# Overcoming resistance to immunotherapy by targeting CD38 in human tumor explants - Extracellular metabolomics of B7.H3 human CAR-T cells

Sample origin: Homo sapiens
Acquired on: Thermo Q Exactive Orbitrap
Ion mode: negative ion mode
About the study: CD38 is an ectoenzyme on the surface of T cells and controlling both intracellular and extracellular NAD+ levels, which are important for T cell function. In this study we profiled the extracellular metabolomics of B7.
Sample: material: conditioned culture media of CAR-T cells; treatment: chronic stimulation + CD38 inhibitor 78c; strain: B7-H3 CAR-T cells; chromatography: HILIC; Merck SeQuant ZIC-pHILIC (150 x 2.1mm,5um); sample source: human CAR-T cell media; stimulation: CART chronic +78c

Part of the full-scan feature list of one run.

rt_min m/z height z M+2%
12.47 95.980 8.9e5 - -
12.49 321.046 1.5e6 1 3
12.49 294.179 4.4e5 - -
12.49 365.036 3.8e5 1 -
12.49 277.056 3.6e5 - -
12.49 335.061 3.1e5 - -
12.55 261.024 7.3e5 1 -
12.55 305.047 6.1e5 - -
12.55 285.154 5.6e5 1 -
12.60 317.062 8.5e5 1 -
12.62 116.983 7.4e5 - -
12.70 372.970 5.1e5 - -
12.72 311.001 3.7e5 - -
12.76 174.946 5.0e5 - -
12.76 313.003 3.1e5 - -
12.76 288.949 3.0e5 - -
12.78 319.030 1.3e6 1 -
12.78 333.046 6.8e5 - -
12.78 286.911 4.2e5 - -
12.80 208.934 1.3e6 - -
12.80 210.931 5.1e5 - -
12.82 159.113 5.5e5 - -
12.86 259.045 5.8e5 1 -
12.86 281.051 3.0e5 - -
12.88 336.898 4.0e5 - -
12.90 359.025 3.3e5 1 -
12.94 147.030 1.6e6 1 -
13.00 238.967 2.4e5 - -
13.02 261.024 9.4e5 - -
13.20 381.031 5.8e5 1 -
13.24 95.980 8.6e5 - -
13.24 162.960 2.8e5 - -
13.30 240.053 4.7e5 - -
13.30 276.931 3.5e5 - -
13.30 298.913 3.0e5 - -
13.30 94.993 2.5e5 - -
13.32 272.882 2.7e5 - -
13.33 323.145 4.5e5 1 -
13.33 292.891 2.6e5 - -
13.33 310.901 2.5e5 - -
13.35 231.014 4.9e5 1 -
13.35 159.029 4.3e5 - -
13.35 485.198 3.2e5 1 -
13.37 258.920 6.7e5 - -
13.37 321.046 3.0e5 1 -
13.43 161.009 3.0e5 - -
13.45 145.091 2.7e5 - -
13.49 298.056 2.8e5 1 -
13.55 347.025 2.2e6 1 5
13.55 153.112 2.2e6 - -
13.55 313.185 1.8e6 1 -
13.55 185.090 7.1e5 - -
13.55 124.988 4.9e5 - -
13.55 265.056 4.0e5 - -
13.55 320.062 3.7e5 - -
13.55 291.054 2.8e5 - -
13.57 142.998 1.2e6 1 -
13.57 130.087 1.1e6 - -
13.57 95.980 9.6e5 - -
13.57 140.983 3.5e5 - -
13.67 233.030 3.1e5 - -
13.69 217.035 3.4e5 1 -
13.69 94.993 2.4e5 - -
13.72 235.953 2.4e5 - -
13.74 127.003 2.0e6 1 -
13.74 194.905 1.2e6 - -
13.74 145.014 3.4e5 - -
13.74 310.901 2.4e5 - -
13.76 341.191 4.9e5 1 -
13.78 115.003 4.7e5 - -
13.78 117.019 3.6e5 - -
13.78 94.993 2.7e5 - -
13.80 232.924 1.4e6 - -
13.82 235.078 5.1e5 - -
13.82 293.062 3.1e5 - -
13.86 239.139 2.5e5 - -
13.88 565.292 6.2e5 - -
13.88 739.404 2.8e5 - -
13.90 96.977 6.7e5 - -
13.92 130.087 1.2e6 1 -
13.92 76.970 1.2e6 - -
13.92 113.024 8.2e5 - -
13.92 126.056 6.9e5 - -
13.92 129.019 4.7e5 - -
13.94 891.535 5.6e5 1 -
13.98 251.093 4.0e5 - -
13.99 173.096 1.8e6 - -
13.99 173.093 7.6e5 - -
13.99 132.079 4.1e5 - -
13.99 557.304 3.5e5 - -
14.01 154.062 7.6e5 1 13
14.01 169.098 5.4e5 - -
14.01 385.171 4.9e5 - -
14.01 211.060 3.9e5 - -
14.01 117.036 2.6e5 - -
14.03 696.444 2.3e6 1 -
14.03 717.423 1.0e6 1 -
14.03 543.310 7.2e5 - -
14.03 705.449 2.8e5 - -
14.05 869.554 1.0e6 1 12
